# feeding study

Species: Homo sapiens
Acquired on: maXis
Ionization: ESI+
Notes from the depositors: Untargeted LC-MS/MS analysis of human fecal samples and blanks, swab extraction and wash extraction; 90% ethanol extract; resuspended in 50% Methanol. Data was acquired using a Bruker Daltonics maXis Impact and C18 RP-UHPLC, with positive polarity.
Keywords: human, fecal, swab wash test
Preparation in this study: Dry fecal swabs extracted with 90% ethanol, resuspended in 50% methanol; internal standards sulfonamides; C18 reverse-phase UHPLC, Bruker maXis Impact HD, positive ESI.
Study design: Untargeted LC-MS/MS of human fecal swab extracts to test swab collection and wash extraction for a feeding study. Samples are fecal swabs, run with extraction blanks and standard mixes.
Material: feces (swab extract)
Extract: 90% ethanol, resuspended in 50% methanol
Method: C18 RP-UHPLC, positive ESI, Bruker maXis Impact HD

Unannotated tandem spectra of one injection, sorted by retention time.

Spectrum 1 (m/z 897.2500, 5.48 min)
| m/z | rel. int. |
|---|---|
| 73.026 | 6 |
| 80.051 | 7 |
| 87.040 | 14 |
| 89.056 | 50 |
| 102.063 | 24 |
| 113.054 | 5 |
| 117.086 | 9 |
| 124.075 | 32 |
| 131.064 | 9 |
| 133.080 | 100 |
| 134.083 | 7 |
| 146.087 | 22 |
| 155.092 | 15 |
| 159.094 | 4 |
| 168.099 | 9 |
| 175.088 | 9 |
| 177.104 | 48 |
| 178.107 | 4 |
| 190.111 | 4 |
| 199.116 | 7 |
| 219.112 | 3 |
| 221.128 | 12 |
| 265.152 | 4 |

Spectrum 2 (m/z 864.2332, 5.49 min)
| m/z | rel. int. |
|---|---|
| 73.025 | 6 |
| 80.051 | 7 |
| 87.040 | 14 |
| 89.056 | 49 |
| 102.063 | 27 |
| 113.055 | 5 |
| 117.086 | 7 |
| 124.075 | 36 |
| 131.064 | 9 |
| 133.079 | 100 |
| 134.083 | 7 |
| 146.087 | 24 |
| 155.092 | 14 |
| 159.094 | 4 |
| 168.098 | 10 |
| 175.088 | 8 |
| 177.104 | 51 |
| 178.108 | 4 |
| 190.111 | 4 |
| 199.115 | 6 |
| 221.128 | 13 |
| 265.152 | 3 |

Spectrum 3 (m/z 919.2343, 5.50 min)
| m/z | rel. int. |
|---|---|
| 73.023 | 7 |
| 80.049 | 7 |
| 87.038 | 16 |
| 89.053 | 52 |
| 102.060 | 23 |
| 113.051 | 5 |
| 115.066 | 3 |
| 117.082 | 9 |
| 124.071 | 31 |
| 131.060 | 9 |
| 133.076 | 100 |
| 134.079 | 7 |
| 146.082 | 23 |
| 155.087 | 14 |
| 159.089 | 4 |
| 161.105 | 3 |
| 168.094 | 10 |
| 175.083 | 9 |
| 177.098 | 53 |
| 178.102 | 4 |
| 190.105 | 4 |
| 199.110 | 7 |
| 219.106 | 4 |
| 221.121 | 13 |
| 265.144 | 4 |

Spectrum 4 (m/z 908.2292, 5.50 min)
| m/z | rel. int. |
|---|---|
| 73.023 | 6 |
| 80.049 | 7 |
| 87.038 | 15 |
| 89.053 | 49 |
| 102.060 | 24 |
| 113.051 | 5 |
| 117.082 | 8 |
| 124.071 | 33 |
| 131.060 | 9 |
| 133.076 | 100 |
| 134.079 | 7 |
| 146.082 | 22 |
| 155.087 | 15 |
| 159.089 | 4 |
| 168.094 | 10 |
| 175.083 | 9 |
| 177.098 | 49 |
| 178.102 | 4 |
| 190.105 | 4 |
| 199.110 | 7 |
| 219.105 | 4 |
| 221.121 | 12 |
| 265.144 | 4 |

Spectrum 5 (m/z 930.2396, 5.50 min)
| m/z | rel. int. |
|---|---|
| 73.023 | 6 |
| 80.049 | 7 |
| 87.037 | 15 |
| 89.053 | 50 |
| 102.060 | 22 |
| 113.051 | 5 |
| 117.082 | 9 |
| 124.071 | 30 |
| 131.060 | 9 |
| 133.075 | 100 |
| 134.079 | 7 |
| 146.082 | 22 |
| 155.087 | 14 |
| 159.089 | 5 |
| 161.105 | 3 |
| 168.094 | 10 |
| 175.082 | 9 |
| 177.098 | 52 |
| 178.101 | 4 |
| 190.105 | 4 |
| 199.110 | 6 |
| 219.105 | 4 |
| 221.121 | 13 |
| 265.144 | 5 |

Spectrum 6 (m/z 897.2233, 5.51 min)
| m/z | rel. int. |
|---|---|
| 73.023 | 7 |
| 80.049 | 9 |
| 87.038 | 14 |
| 89.053 | 49 |
| 102.060 | 24 |
| 113.051 | 5 |
| 115.066 | 3 |
| 117.082 | 8 |
| 124.071 | 35 |
| 131.060 | 8 |
| 133.076 | 100 |
| 134.079 | 7 |
| 146.082 | 21 |
| 155.087 | 12 |
| 159.089 | 5 |
| 168.094 | 9 |
| 175.083 | 7 |
| 177.098 | 49 |
| 178.101 | 4 |
| 190.105 | 5 |
| 199.109 | 6 |
| 221.121 | 13 |
| 265.144 | 4 |

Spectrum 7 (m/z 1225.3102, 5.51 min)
| m/z | rel. int. |
|---|---|
| 87.037 | 13 |
| 89.053 | 45 |
| 102.060 | 9 |
| 113.051 | 6 |
| 115.067 | 3 |
| 117.082 | 9 |
| 124.071 | 16 |
| 131.060 | 10 |
| 133.076 | 100 |
| 134.079 | 6 |
| 146.082 | 13 |
| 155.087 | 9 |
| 157.073 | 3 |
| 159.089 | 5 |
| 161.105 | 5 |
| 166.077 | 3 |
| 168.094 | 7 |
| 175.082 | 12 |
| 177.098 | 55 |
| 178.101 | 4 |
| 190.105 | 4 |
| 199.110 | 6 |
| 219.105 | 6 |
| 221.121 | 15 |
| 243.132 | 3 |
| 265.144 | 7 |
| 309.166 | 5 |
| 353.189 | 4 |

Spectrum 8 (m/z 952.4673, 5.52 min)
| m/z | rel. int. |
|---|---|
| 73.021 | 6 |
| 80.046 | 6 |
| 87.034 | 15 |
| 89.050 | 54 |
| 102.056 | 22 |
| 113.047 | 5 |
| 115.062 | 3 |
| 117.078 | 9 |
| 124.066 | 29 |
| 131.055 | 9 |
| 133.071 | 100 |
| 134.074 | 6 |
| 144.060 | 4 |
| 146.077 | 20 |
| 155.081 | 12 |
| 159.083 | 4 |
| 161.098 | 3 |
| 166.071 | 4 |
| 168.087 | 10 |
| 175.076 | 9 |
| 177.092 | 52 |
| 178.095 | 4 |
| 190.098 | 4 |
| 199.102 | 6 |
| 219.097 | 4 |
| 221.113 | 14 |
| 265.134 | 5 |

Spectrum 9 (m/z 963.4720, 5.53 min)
| m/z | rel. int. |
|---|---|
| 73.020 | 5 |
| 80.046 | 6 |
| 87.034 | 14 |
| 89.050 | 48 |
| 102.056 | 20 |
| 113.047 | 6 |
| 117.077 | 9 |
| 124.066 | 29 |
| 131.055 | 9 |
| 133.071 | 100 |
| 134.074 | 7 |
| 144.060 | 4 |
| 146.077 | 22 |
| 155.081 | 15 |
| 159.083 | 5 |
| 161.099 | 3 |
| 166.071 | 4 |
| 168.087 | 10 |
| 175.076 | 10 |
| 177.092 | 51 |
| 178.095 | 5 |
| 190.098 | 5 |
| 199.103 | 6 |
| 219.097 | 4 |
| 221.113 | 15 |
| 265.134 | 5 |

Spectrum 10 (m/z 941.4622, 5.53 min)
| m/z | rel. int. |
|---|---|
| 73.020 | 6 |
| 80.046 | 7 |
| 87.034 | 15 |
| 89.050 | 53 |
| 102.056 | 23 |
| 113.047 | 6 |
| 115.062 | 4 |
| 117.077 | 9 |
| 124.066 | 33 |
| 131.055 | 10 |
| 133.071 | 100 |
| 134.074 | 7 |
| 144.060 | 5 |
| 146.077 | 21 |
| 155.081 | 15 |
| 159.084 | 4 |
| 166.071 | 4 |
| 168.087 | 11 |
| 175.076 | 8 |
| 177.092 | 53 |
| 178.095 | 4 |
| 190.098 | 5 |
| 199.102 | 6 |
| 219.097 | 4 |
| 221.113 | 14 |
| 265.133 | 4 |

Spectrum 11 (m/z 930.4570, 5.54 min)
| m/z | rel. int. |
|---|---|
| 73.021 | 6 |
| 80.045 | 6 |
| 87.034 | 12 |
| 89.050 | 49 |
| 102.056 | 23 |
| 113.047 | 6 |
| 115.062 | 3 |
| 117.077 | 7 |
| 124.066 | 30 |
| 131.055 | 10 |
| 133.071 | 100 |
| 134.074 | 7 |
| 144.060 | 4 |
| 146.077 | 21 |
| 155.081 | 11 |
| 159.084 | 4 |
| 166.071 | 4 |
| 168.088 | 11 |
| 175.076 | 7 |
| 177.092 | 46 |
| 178.095 | 4 |
| 188.081 | 4 |
| 190.098 | 5 |
| 199.103 | 6 |
| 221.113 | 13 |
| 265.134 | 5 |
| 309.155 | 3 |

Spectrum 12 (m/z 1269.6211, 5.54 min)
| m/z | rel. int. |
|---|---|
| 87.034 | 14 |
| 89.050 | 45 |
| 102.056 | 7 |
| 113.046 | 7 |
| 117.078 | 10 |
| 124.066 | 14 |
| 131.055 | 11 |
| 133.071 | 100 |
| 134.074 | 5 |
| 144.060 | 5 |
| 146.077 | 11 |
| 155.081 | 7 |
| 157.068 | 4 |
| 159.083 | 5 |
| 161.098 | 5 |
| 166.070 | 5 |
| 168.087 | 7 |
| 175.076 | 11 |
| 177.092 | 56 |
| 178.096 | 4 |
| 188.081 | 4 |
| 190.098 | 4 |
| 199.102 | 4 |
| 201.089 | 4 |
| 219.098 | 6 |
| 221.113 | 16 |
| 265.134 | 7 |
| 309.155 | 5 |
| 353.177 | 4 |

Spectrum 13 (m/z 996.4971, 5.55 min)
| m/z | rel. int. |
|---|---|
| 73.021 | 6 |
| 80.047 | 6 |
| 87.035 | 14 |
| 89.051 | 49 |
| 102.057 | 18 |
| 113.047 | 6 |
| 115.063 | 3 |
| 117.079 | 10 |
| 124.068 | 26 |
| 131.056 | 10 |
| 133.072 | 100 |
| 134.075 | 6 |
| 144.061 | 6 |
| 146.078 | 20 |
| 155.083 | 11 |
| 159.085 | 4 |
| 166.073 | 6 |
| 168.089 | 10 |
| 175.078 | 9 |
| 177.093 | 53 |
| 178.096 | 4 |
| 188.083 | 4 |
| 190.100 | 5 |
| 199.104 | 6 |
| 219.100 | 4 |
| 221.115 | 15 |
| 265.137 | 5 |
| 309.157 | 3 |

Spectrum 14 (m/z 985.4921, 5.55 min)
| m/z | rel. int. |
|---|---|
| 73.021 | 6 |
| 80.046 | 5 |
| 87.035 | 15 |
| 89.051 | 48 |
| 102.057 | 20 |
| 113.048 | 6 |
| 115.063 | 4 |
| 117.079 | 10 |
| 124.067 | 27 |
| 131.057 | 10 |
| 133.072 | 100 |
| 134.075 | 7 |
| 144.062 | 6 |
| 146.078 | 20 |
| 155.083 | 13 |
| 159.084 | 4 |
| 161.100 | 3 |
| 166.073 | 5 |
| 168.089 | 11 |
| 175.078 | 10 |
| 177.093 | 53 |
| 178.097 | 4 |
| 188.083 | 4 |
| 190.100 | 5 |
| 199.104 | 6 |
| 219.099 | 3 |
| 221.115 | 15 |
| 265.137 | 5 |
| 309.159 | 3 |

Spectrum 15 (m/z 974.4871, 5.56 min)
| m/z | rel. int. |
|---|---|
| 73.021 | 6 |
| 80.046 | 7 |
| 87.035 | 15 |
| 89.051 | 49 |
| 102.057 | 20 |
| 113.048 | 6 |
| 115.063 | 3 |
| 117.079 | 10 |
| 124.068 | 27 |
| 131.056 | 10 |
| 133.072 | 100 |
| 134.075 | 6 |
| 144.061 | 7 |
| 146.078 | 21 |
| 155.083 | 13 |
| 159.085 | 5 |
| 161.100 | 4 |
| 166.072 | 7 |
| 168.089 | 9 |
| 175.078 | 9 |
| 177.094 | 52 |
| 178.096 | 4 |
| 188.083 | 4 |
| 190.100 | 5 |
| 199.105 | 6 |
| 219.099 | 4 |
| 221.115 | 15 |
| 265.136 | 6 |

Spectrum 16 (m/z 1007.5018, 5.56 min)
| m/z | rel. int. |
|---|---|
| 73.021 | 5 |
| 80.046 | 5 |
| 87.035 | 15 |
| 89.051 | 46 |
| 102.057 | 18 |
| 113.048 | 6 |
| 115.063 | 4 |
| 117.079 | 8 |
| 124.068 | 24 |
| 131.056 | 10 |
| 133.072 | 100 |
| 134.075 | 7 |
| 144.062 | 7 |
| 146.078 | 20 |
| 155.083 | 11 |
| 157.069 | 4 |
| 159.085 | 5 |
| 161.100 | 4 |
| 166.073 | 8 |
| 168.089 | 10 |
| 175.078 | 9 |
| 177.093 | 52 |
| 178.096 | 4 |
| 188.083 | 5 |
| 190.100 | 4 |
| 199.104 | 6 |
| 210.094 | 3 |
| 219.099 | 4 |
| 221.115 | 15 |
| 265.135 | 5 |

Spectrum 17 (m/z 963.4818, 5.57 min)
| m/z | rel. int. |
|---|---|
| 73.021 | 5 |
| 80.047 | 7 |
| 87.035 | 14 |
| 89.051 | 51 |
| 102.057 | 21 |
| 113.048 | 5 |
| 115.063 | 4 |
| 117.078 | 10 |
| 124.067 | 29 |
| 131.056 | 9 |
| 133.072 | 100 |
| 134.075 | 7 |
| 144.061 | 8 |
| 146.078 | 22 |
| 155.083 | 14 |
| 159.085 | 4 |
| 166.073 | 8 |
| 168.089 | 11 |
| 175.078 | 10 |
| 177.093 | 52 |
| 178.098 | 5 |
| 188.083 | 6 |
| 190.100 | 5 |
| 199.104 | 5 |
| 219.100 | 4 |
| 221.115 | 15 |
| 265.136 | 5 |

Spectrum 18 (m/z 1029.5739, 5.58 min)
| m/z | rel. int. |
|---|---|
| 73.026 | 4 |
| 80.051 | 4 |
| 87.040 | 15 |
| 89.056 | 51 |
| 102.063 | 17 |
| 113.055 | 5 |
| 115.070 | 4 |
| 117.086 | 9 |
| 124.075 | 23 |
| 131.064 | 10 |
| 133.080 | 100 |
| 134.083 | 6 |
| 144.070 | 9 |
| 146.087 | 20 |
| 155.092 | 12 |
| 157.078 | 3 |
| 159.094 | 5 |
| 161.110 | 3 |
| 166.082 | 10 |
| 168.099 | 9 |
| 175.088 | 10 |
| 177.104 | 54 |
| 178.108 | 5 |
| 188.095 | 6 |
| 190.112 | 5 |
| 199.116 | 6 |
| 210.106 | 4 |
| 219.112 | 5 |
| 221.128 | 16 |
| 232.119 | 4 |
| 265.151 | 6 |
| 309.177 | 3 |

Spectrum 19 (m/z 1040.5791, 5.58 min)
| m/z | rel. int. |
|---|---|
| 73.025 | 3 |
| 80.051 | 4 |
| 87.040 | 14 |
| 89.056 | 50 |
| 102.063 | 14 |
| 113.054 | 5 |
| 115.071 | 3 |
| 117.086 | 11 |
| 124.075 | 23 |
| 131.064 | 10 |
| 133.080 | 100 |
| 134.083 | 6 |
| 144.071 | 11 |
| 146.087 | 19 |
| 155.092 | 11 |
| 157.078 | 3 |
| 159.094 | 6 |
| 161.110 | 3 |
| 166.082 | 12 |
| 168.099 | 10 |
| 175.088 | 11 |
| 177.104 | 54 |
| 178.107 | 5 |
| 188.095 | 9 |
| 190.111 | 6 |
| 199.116 | 6 |
| 201.103 | 3 |
| 210.106 | 4 |
| 219.113 | 4 |
| 221.128 | 17 |
| 232.118 | 5 |
| 265.152 | 7 |
| 309.176 | 4 |

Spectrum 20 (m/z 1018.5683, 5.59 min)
| m/z | rel. int. |
|---|---|
| 80.051 | 5 |
| 87.040 | 11 |
| 89.056 | 51 |
| 90.059 | 3 |
| 102.063 | 16 |
| 113.054 | 7 |
| 115.070 | 4 |
| 117.086 | 11 |
| 124.075 | 21 |
| 131.065 | 10 |
| 133.080 | 100 |
| 134.083 | 6 |
| 144.070 | 11 |
| 146.087 | 18 |
| 155.092 | 9 |
| 157.078 | 4 |
| 159.094 | 6 |
| 166.083 | 12 |
| 168.099 | 8 |
| 175.089 | 10 |
| 177.104 | 57 |
| 178.107 | 4 |
| 188.094 | 9 |
| 190.111 | 5 |
| 199.116 | 5 |
| 210.106 | 5 |
| 219.113 | 4 |
| 221.128 | 15 |
| 232.118 | 4 |
| 265.151 | 4 |
| 309.177 | 4 |

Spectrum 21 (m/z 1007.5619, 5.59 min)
| m/z | rel. int. |
|---|---|
| 73.025 | 4 |
| 73.062 | 4 |
| 80.052 | 5 |
| 87.041 | 16 |
| 89.056 | 58 |
| 90.059 | 3 |
| 102.063 | 17 |
| 113.055 | 8 |
| 117.086 | 10 |
| 124.075 | 24 |
| 131.064 | 12 |
| 133.080 | 100 |
| 134.083 | 8 |
| 144.070 | 12 |
| 146.087 | 19 |
| 155.092 | 12 |
| 157.077 | 4 |
| 159.094 | 5 |
| 161.109 | 5 |
| 166.083 | 13 |
| 168.100 | 13 |
| 175.088 | 10 |
| 177.104 | 57 |
| 178.107 | 6 |
| 188.095 | 9 |
| 190.111 | 5 |
| 199.116 | 7 |
| 201.103 | 3 |
| 210.106 | 6 |
| 219.112 | 5 |
| 221.127 | 18 |
| 232.119 | 6 |
| 265.151 | 7 |
| 309.177 | 3 |

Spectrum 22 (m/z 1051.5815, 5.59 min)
| m/z | rel. int. |
|---|---|
| 73.025 | 4 |
| 80.051 | 5 |
| 87.040 | 13 |
| 89.056 | 50 |
| 102.063 | 15 |
| 113.055 | 7 |
| 115.070 | 4 |
| 117.086 | 13 |
| 124.075 | 21 |
| 131.064 | 9 |
| 133.080 | 100 |
| 134.083 | 6 |
| 144.070 | 15 |
| 146.087 | 16 |
| 155.092 | 9 |
| 157.078 | 5 |
| 159.094 | 5 |
| 161.110 | 4 |
| 166.082 | 16 |
| 168.099 | 8 |
| 175.088 | 10 |
| 177.104 | 57 |
| 178.107 | 6 |
| 188.094 | 10 |
| 190.111 | 5 |
| 199.116 | 7 |
| 201.103 | 3 |
| 210.105 | 6 |
| 219.112 | 4 |
| 221.128 | 14 |
| 232.119 | 6 |
| 254.131 | 4 |
| 265.153 | 6 |

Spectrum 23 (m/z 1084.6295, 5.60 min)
| m/z | rel. int. |
|---|---|
| 73.028 | 5 |
| 80.053 | 4 |
| 87.043 | 14 |
| 89.059 | 56 |
| 90.062 | 4 |
| 102.066 | 14 |
| 113.057 | 7 |
| 115.073 | 5 |
| 117.089 | 13 |
| 124.078 | 16 |
| 131.068 | 10 |
| 133.084 | 100 |
| 134.087 | 7 |
| 144.075 | 18 |
| 146.091 | 16 |
| 155.096 | 10 |
| 157.082 | 5 |
| 159.100 | 5 |
| 161.114 | 3 |
| 166.087 | 17 |
| 168.104 | 8 |
| 175.093 | 12 |
| 177.109 | 56 |
| 178.112 | 6 |
| 188.100 | 13 |
| 190.117 | 4 |
| 199.121 | 5 |
| 201.107 | 4 |
| 210.113 | 10 |
| 219.117 | 4 |
| 221.135 | 19 |
| 232.125 | 6 |
| 254.138 | 5 |
| 265.161 | 6 |
| 309.186 | 3 |
| 1083.109 | 4 |

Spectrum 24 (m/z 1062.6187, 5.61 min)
| m/z | rel. int. |
|---|---|
| 73.028 | 4 |
| 87.043 | 9 |
| 89.058 | 41 |
| 102.066 | 10 |
| 113.057 | 5 |
| 115.073 | 4 |
| 117.089 | 13 |
| 124.078 | 14 |
| 131.068 | 10 |
| 133.083 | 100 |
| 134.087 | 7 |
| 144.074 | 20 |
| 146.091 | 16 |
| 155.097 | 7 |
| 157.082 | 7 |
| 159.099 | 5 |
| 161.114 | 4 |
| 166.087 | 23 |
| 168.105 | 8 |
| 175.093 | 9 |
| 177.109 | 57 |
| 178.112 | 4 |
| 188.099 | 17 |
| 190.116 | 5 |
| 199.120 | 4 |
| 201.108 | 4 |
| 210.113 | 11 |
| 219.119 | 4 |
| 221.135 | 13 |
| 223.120 | 3 |
| 232.127 | 8 |
| 254.139 | 6 |
| 265.159 | 8 |
| 1060.834 | 3 |
| 1061.097 | 4 |

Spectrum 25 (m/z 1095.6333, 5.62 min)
| m/z | rel. int. |
|---|---|
| 73.026 | 4 |
| 87.043 | 18 |
| 89.058 | 54 |
| 102.066 | 13 |
| 113.058 | 10 |
| 115.074 | 4 |
| 117.089 | 16 |
| 124.079 | 17 |
| 131.068 | 10 |
| 133.083 | 100 |
| 134.087 | 8 |
| 144.075 | 19 |
| 146.091 | 14 |
| 155.097 | 6 |
| 157.083 | 6 |
| 159.099 | 9 |
| 161.116 | 4 |
| 166.087 | 20 |
| 168.105 | 9 |
| 175.094 | 10 |
| 177.109 | 64 |
| 178.112 | 6 |
| 188.099 | 17 |
| 190.117 | 4 |
| 199.121 | 4 |
| 201.110 | 5 |
| 210.112 | 9 |
| 219.119 | 4 |
| 221.134 | 15 |
| 232.125 | 10 |
| 254.139 | 7 |
| 265.158 | 8 |
| 309.183 | 5 |
| 375.192 | 4 |
| 1093.861 | 4 |
| 1094.122 | 5 |

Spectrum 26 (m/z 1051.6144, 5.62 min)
| m/z | rel. int. |
|---|---|
| 87.043 | 15 |
| 89.058 | 53 |
| 102.066 | 13 |
| 113.059 | 9 |
| 115.073 | 4 |
| 117.089 | 10 |
| 124.079 | 18 |
| 131.068 | 10 |
| 133.084 | 100 |
| 134.086 | 6 |
| 137.060 | 3 |
| 144.074 | 19 |
| 146.091 | 17 |
| 155.096 | 7 |
| 157.082 | 4 |
| 159.098 | 8 |
| 161.114 | 3 |
| 166.088 | 22 |
| 168.104 | 10 |
| 175.091 | 7 |
| 177.109 | 56 |
| 178.113 | 4 |
| 188.099 | 15 |
| 190.117 | 4 |
| 199.121 | 5 |
| 201.107 | 4 |
| 210.113 | 15 |
| 219.119 | 3 |
| 221.135 | 14 |
| 232.126 | 11 |
| 254.137 | 7 |
| 265.159 | 7 |
| 289.158 | 3 |
| 309.182 | 5 |
| 353.212 | 3 |
| 1050.095 | 4 |

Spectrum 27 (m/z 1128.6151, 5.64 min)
| m/z | rel. int. |
|---|---|
| 73.026 | 6 |
| 87.041 | 17 |
| 89.056 | 66 |
| 102.063 | 8 |
| 113.055 | 8 |
| 117.086 | 12 |
| 124.075 | 10 |
| 131.066 | 20 |
| 133.081 | 100 |
| 144.071 | 29 |
| 146.087 | 24 |
| 155.091 | 7 |
| 157.077 | 8 |
| 159.095 | 11 |
| 161.111 | 11 |
| 166.083 | 17 |
| 168.100 | 6 |
| 175.090 | 10 |
| 177.105 | 58 |
| 179.089 | 8 |
| 188.096 | 24 |
| 201.102 | 7 |
| 210.108 | 21 |
| 219.112 | 6 |
| 221.128 | 20 |
| 232.121 | 14 |
| 245.124 | 5 |
| 254.133 | 13 |
| 265.152 | 9 |
| 276.146 | 7 |
| 279.809 | 5 |
| 331.164 | 6 |
| 1009.540 | 5 |
| 1035.554 | 5 |
| 1126.872 | 5 |
| 1128.607 | 49 |

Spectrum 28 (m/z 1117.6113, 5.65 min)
| m/z | rel. int. |
|---|---|
| 73.061 | 7 |
| 87.041 | 13 |
| 89.056 | 62 |
| 102.065 | 9 |
| 113.057 | 7 |
| 117.087 | 21 |
| 124.078 | 14 |
| 131.065 | 12 |
| 133.081 | 100 |
| 134.085 | 15 |
| 137.054 | 7 |
| 144.071 | 36 |
| 146.088 | 15 |
| 157.080 | 6 |
| 162.105 | 12 |
| 166.084 | 41 |
| 175.090 | 13 |
| 177.105 | 75 |
| 178.111 | 7 |
| 179.090 | 6 |
| 188.096 | 26 |
| 210.107 | 12 |
| 221.129 | 18 |
| 232.123 | 8 |
| 254.132 | 8 |
| 265.158 | 11 |
| 287.128 | 6 |
| 289.149 | 6 |
| 309.175 | 7 |
| 353.198 | 7 |
| 397.253 | 8 |
| 1114.928 | 8 |
| 1115.264 | 9 |
| 1115.596 | 13 |
| 1115.936 | 7 |
| 1117.605 | 44 |

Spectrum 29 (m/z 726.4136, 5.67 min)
| m/z | rel. int. |
|---|---|
| 73.027 | 9 |
| 80.053 | 9 |
| 87.043 | 16 |
| 89.057 | 61 |
| 102.065 | 25 |
| 113.057 | 5 |
| 117.088 | 6 |
| 124.077 | 31 |
| 131.066 | 8 |
| 133.082 | 100 |
| 134.085 | 8 |
| 144.073 | 27 |
| 146.090 | 18 |
| 155.095 | 8 |
| 166.085 | 23 |
| 168.102 | 8 |
| 175.091 | 7 |
| 177.107 | 58 |
| 178.110 | 4 |
| 188.098 | 17 |
| 190.115 | 6 |
| 199.089 | 4 |
| 210.109 | 9 |
| 221.131 | 14 |
| 232.122 | 12 |
| 235.787 | 4 |
| 254.136 | 9 |
| 265.155 | 5 |
| 375.190 | 5 |
| 419.213 | 5 |
| 437.223 | 5 |
| 481.246 | 5 |
| 525.275 | 4 |
| 569.298 | 4 |
| 657.348 | 5 |
| 701.373 | 5 |

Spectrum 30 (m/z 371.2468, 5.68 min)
| m/z | rel. int. |
|---|---|
| 105.067 | 5 |
| 107.083 | 6 |
| 119.083 | 6 |
| 121.099 | 4 |
| 131.082 | 5 |
| 133.097 | 7 |
| 135.113 | 5 |
| 145.097 | 14 |
| 147.112 | 8 |
| 157.097 | 7 |
| 159.112 | 15 |
| 161.127 | 5 |
| 171.113 | 7 |
| 173.127 | 7 |
| 183.112 | 5 |
| 185.127 | 12 |
| 187.143 | 4 |
| 199.143 | 14 |
| 201.157 | 4 |
| 209.128 | 6 |
| 211.141 | 4 |
| 213.158 | 19 |
| 215.173 | 4 |
| 227.137 | 7 |
| 227.173 | 10 |
| 239.172 | 10 |
| 245.147 | 14 |
| 247.163 | 6 |
| 254.196 | 17 |
| 259.161 | 4 |
| 261.178 | 4 |
| 273.178 | 9 |
| 337.243 | 6 |
| 355.254 | 100 |
| 356.257 | 13 |
| 371.246 | 4 |

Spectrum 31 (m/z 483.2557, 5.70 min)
| m/z | rel. int. |
|---|---|
| 80.055 | 4 |
| 85.029 | 3 |
| 87.046 | 3 |
| 89.060 | 12 |
| 102.068 | 7 |
| 123.041 | 3 |
| 124.083 | 3 |
| 133.087 | 7 |
| 137.059 | 3 |
| 162.114 | 100 |
| 163.115 | 5 |
| 177.112 | 4 |
| 221.116 | 3 |
| 237.109 | 5 |
| 322.151 | 5 |
| 424.181 | 13 |
| 425.182 | 4 |
| 481.267 | 6 |

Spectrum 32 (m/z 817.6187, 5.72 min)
| m/z | rel. int. |
|---|---|
| 73.032 | 3 |
| 80.058 | 4 |
| 87.047 | 7 |
| 89.063 | 30 |
| 102.071 | 10 |
| 117.096 | 5 |
| 123.046 | 4 |
| 124.087 | 20 |
| 131.077 | 7 |
| 133.092 | 53 |
| 134.095 | 3 |
| 144.083 | 15 |
| 146.100 | 8 |
| 155.105 | 5 |
| 166.096 | 16 |
| 168.112 | 3 |
| 175.100 | 5 |
| 177.120 | 32 |
| 178.123 | 5 |
| 188.111 | 12 |
| 190.127 | 3 |
| 197.087 | 3 |
| 210.126 | 6 |
| 221.149 | 11 |
| 232.140 | 7 |
| 243.131 | 4 |
| 254.153 | 7 |
| 337.267 | 5 |
| 355.279 | 100 |
| 356.281 | 36 |
| 357.285 | 3 |
| 373.289 | 60 |
| 374.293 | 15 |
| 789.482 | 4 |
| 815.496 | 4 |
| 815.994 | 3 |

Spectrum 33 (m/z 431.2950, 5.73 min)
| m/z | rel. int. |
|---|---|
| 97.069 | 4 |
| 107.089 | 5 |
| 109.071 | 3 |
| 109.105 | 5 |
| 113.063 | 3 |
| 119.090 | 3 |
| 121.070 | 3 |
| 121.107 | 4 |
| 123.046 | 9 |
| 123.084 | 3 |
| 123.121 | 3 |
| 133.095 | 3 |
| 135.126 | 3 |
| 143.091 | 2 |
| 147.122 | 5 |
| 149.105 | 2 |
| 149.139 | 3 |
| 151.083 | 3 |
| 157.027 | 3 |
| 161.138 | 4 |
| 165.098 | 26 |
| 169.090 | 4 |
| 173.140 | 3 |
| 175.117 | 3 |
| 181.090 | 3 |
| 197.088 | 6 |
| 199.102 | 3 |
| 199.156 | 5 |
| 207.062 | 3 |
| 207.108 | 2 |
| 223.104 | 4 |
| 233.094 | 2 |
| 245.058 | 24 |
| 357.284 | 3 |
| 429.278 | 5 |
| 431.295 | 100 |

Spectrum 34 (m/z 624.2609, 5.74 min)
| m/z | rel. int. |
|---|---|
| 73.029 | 35 |
| 80.055 | 19 |
| 87.044 | 23 |
| 89.060 | 89 |
| 90.063 | 4 |
| 102.067 | 42 |
| 111.073 | 5 |
| 113.060 | 5 |
| 115.074 | 4 |
| 117.091 | 6 |
| 124.080 | 46 |
| 131.069 | 8 |
| 133.085 | 100 |
| 134.089 | 7 |
| 144.076 | 10 |
| 146.093 | 23 |
| 155.098 | 9 |
| 159.100 | 4 |
| 166.090 | 8 |
| 168.106 | 6 |
| 175.095 | 4 |
| 177.112 | 45 |
| 178.115 | 4 |
| 188.102 | 5 |
| 190.119 | 4 |
| 221.137 | 11 |
| 393.208 | 3 |
| 437.235 | 4 |
| 481.261 | 4 |
| 525.286 | 3 |
| 540.004 | 7 |
| 569.312 | 3 |
| 613.339 | 4 |
| 622.027 | 56 |

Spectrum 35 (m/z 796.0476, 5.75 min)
| m/z | rel. int. |
|---|---|
| 73.029 | 9 |
| 80.055 | 6 |
| 87.044 | 17 |
| 89.060 | 52 |
| 102.067 | 32 |
| 113.059 | 10 |
| 115.075 | 4 |
| 117.090 | 7 |
| 124.080 | 36 |
| 131.069 | 10 |
| 133.085 | 100 |
| 134.088 | 5 |
| 144.076 | 21 |
| 146.093 | 24 |
| 155.099 | 8 |
| 159.100 | 4 |
| 166.089 | 20 |
| 168.105 | 10 |
| 175.094 | 8 |
| 177.112 | 52 |
| 178.115 | 4 |
| 188.102 | 13 |
| 199.125 | 4 |
| 210.115 | 8 |
| 219.118 | 4 |
| 221.137 | 13 |
| 232.127 | 7 |
| 254.142 | 7 |
| 265.165 | 5 |
| 287.147 | 3 |
| 331.173 | 3 |
| 375.199 | 4 |
| 701.396 | 3 |
| 789.437 | 5 |

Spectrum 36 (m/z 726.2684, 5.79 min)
| m/z | rel. int. |
|---|---|
| 73.025 | 16 |
| 80.051 | 12 |
| 87.040 | 14 |
| 89.056 | 62 |
| 102.062 | 29 |
| 113.054 | 6 |
| 115.069 | 5 |
| 117.085 | 11 |
| 124.074 | 35 |
| 131.063 | 10 |
| 133.079 | 100 |
| 134.081 | 6 |
| 137.057 | 3 |
| 144.070 | 21 |
| 146.086 | 17 |
| 155.091 | 9 |
| 166.082 | 14 |
| 168.099 | 8 |
| 175.085 | 5 |
| 177.103 | 50 |
| 178.106 | 6 |
| 188.093 | 15 |
| 190.111 | 4 |
| 199.085 | 5 |
| 199.114 | 3 |
| 210.105 | 8 |
| 221.128 | 12 |
| 232.117 | 9 |
| 254.130 | 5 |
| 265.151 | 4 |
| 309.174 | 3 |
| 419.202 | 4 |
| 437.215 | 4 |
| 481.237 | 3 |
| 569.284 | 3 |
| 613.308 | 3 |

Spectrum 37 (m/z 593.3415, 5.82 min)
| m/z | rel. int. |
|---|---|
| 124.078 | 7 |
| 180.104 | 100 |
| 181.108 | 12 |
| 303.174 | 50 |
| 304.177 | 9 |
| 343.170 | 11 |
| 344.177 | 8 |
| 468.255 | 8 |

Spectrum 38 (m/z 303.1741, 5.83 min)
| m/z | rel. int. |
|---|---|
| 95.088 | 7 |
| 109.066 | 6 |
| 109.102 | 8 |
| 115.077 | 7 |
| 119.087 | 5 |
| 120.084 | 7 |
| 121.092 | 6 |
| 123.082 | 21 |
| 124.077 | 16 |
| 125.062 | 7 |
| 134.098 | 7 |
| 135.118 | 7 |
| 136.111 | 7 |
| 138.094 | 8 |
| 162.092 | 6 |
| 169.086 | 8 |
| 171.033 | 8 |
| 175.113 | 5 |
| 180.104 | 100 |
| 181.106 | 6 |

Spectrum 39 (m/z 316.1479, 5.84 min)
| m/z | rel. int. |
|---|---|
| 79.055 | 5 |
| 97.066 | 8 |
| 107.087 | 6 |
| 109.065 | 5 |
| 109.103 | 7 |
| 113.061 | 4 |
| 119.088 | 7 |
| 121.102 | 6 |
| 124.079 | 17 |
| 134.098 | 4 |
| 137.098 | 5 |
| 138.092 | 4 |
| 139.008 | 4 |
| 149.059 | 7 |
| 157.100 | 4 |
| 162.092 | 5 |
| 169.124 | 4 |
| 171.034 | 5 |
| 175.149 | 5 |
| 178.058 | 7 |
| 180.104 | 100 |
| 181.105 | 8 |
| 191.111 | 5 |
| 196.068 | 6 |
| 203.108 | 7 |
| 204.035 | 20 |
| 214.079 | 5 |
| 221.119 | 4 |
| 222.047 | 26 |
| 224.063 | 4 |
| 240.057 | 26 |
| 247.136 | 4 |
| 256.265 | 7 |
| 258.069 | 9 |
| 259.138 | 6 |
| 261.151 | 4 |

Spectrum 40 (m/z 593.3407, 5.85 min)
| m/z | rel. int. |
|---|---|
| 73.029 | 3 |
| 89.061 | 9 |
| 102.069 | 4 |
| 124.079 | 10 |
| 133.087 | 9 |
| 177.115 | 4 |
| 180.104 | 100 |
| 181.107 | 11 |
| 303.174 | 48 |
| 304.177 | 9 |
| 343.170 | 11 |
| 344.176 | 8 |
| 468.255 | 7 |
